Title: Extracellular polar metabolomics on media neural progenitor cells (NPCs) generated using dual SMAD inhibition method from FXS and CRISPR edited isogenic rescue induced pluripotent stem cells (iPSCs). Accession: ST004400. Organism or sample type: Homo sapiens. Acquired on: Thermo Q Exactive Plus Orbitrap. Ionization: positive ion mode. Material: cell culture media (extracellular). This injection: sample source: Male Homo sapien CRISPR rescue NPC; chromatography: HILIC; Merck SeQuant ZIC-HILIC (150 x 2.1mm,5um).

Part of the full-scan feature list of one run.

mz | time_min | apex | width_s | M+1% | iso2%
169.072 | 6.79 | 1.1e5 | 11 | - | -
103.123 | 6.79 | 1.0e5 | 34 | - | -
223.144 | 6.79 | 8.8e4 | 36 | - | -
83.050 | 6.79 | 8.1e4 | 21 | - | -
282.202 | 6.79 | 7.2e4 | 19 | - | -
216.066 | 6.79 | 7.0e4 | 17 | - | -
405.199 | 6.79 | 6.9e4 | 9 | - | -
204.063 | 6.81 | 1.4e5 | 10 | - | -
239.160 | 6.81 | 1.3e5 | 48 | - | -
209.149 | 6.81 | 1.2e5 | 70 | - | -
158.040 | 6.81 | 1.2e5 | 34 | - | -
117.139 | 6.81 | 1.2e5 | 13 | - | -
172.096 | 6.81 | 1.0e5 | 40 | - | -
260.058 | 6.84 | 1.6e5 | 11 | - | -
437.132 | 6.84 | 1.4e5 | 16 | - | -
216.123 | 6.84 | 1.3e5 | 26 | - | -
183.078 | 6.84 | 1.3e5 | 21 | - | -
126.091 | 6.84 | 1.1e5 | 39 | - | -
158.165 | 6.84 | 9.5e4 | 33 | - | -
160.076 | 6.84 | 6.8e4 | 13 | - | -
288.202 | 6.86 | 2.6e5 | 11 | - | -
147.076 | 6.86 | 1.7e5 | 17 | - | -
290.102 | 6.86 | 1.7e5 | 16 | - | -
201.087 | 6.86 | 1.6e5 | 16 | - | -
256.069 | 6.86 | 1.6e5 | 11 | - | -
232.040 | 6.86 | 1.6e5 | 36 | - | -
138.091 | 6.86 | 1.5e5 | 26 | - | -
341.185 | 6.86 | 9.8e4 | 13 | - | -
223.107 | 6.86 | 9.7e4 | 24 | - | -
107.049 | 6.86 | 9.5e4 | 21 | - | -
274.107 | 6.86 | 8.4e4 | 14 | - | -
126.066 | 6.86 | 8.1e4 | 16 | - | -
147.055 | 6.86 | 7.9e4 | 16 | - | -
197.092 | 6.86 | 7.2e4 | 6 | - | -
189.113 | 6.86 | 6.4e4 | 13 | - | -
170.092 | 6.86 | 6.0e4 | 10 | - | -
158.129 | 6.88 | 3.5e5 | 79 | - | -
208.144 | 6.88 | 2.5e5 | 145 | - | -
118.134 | 6.88 | 1.5e5 | 60 | - | -
277.082 | 6.88 | 1.2e5 | 13 | - | -
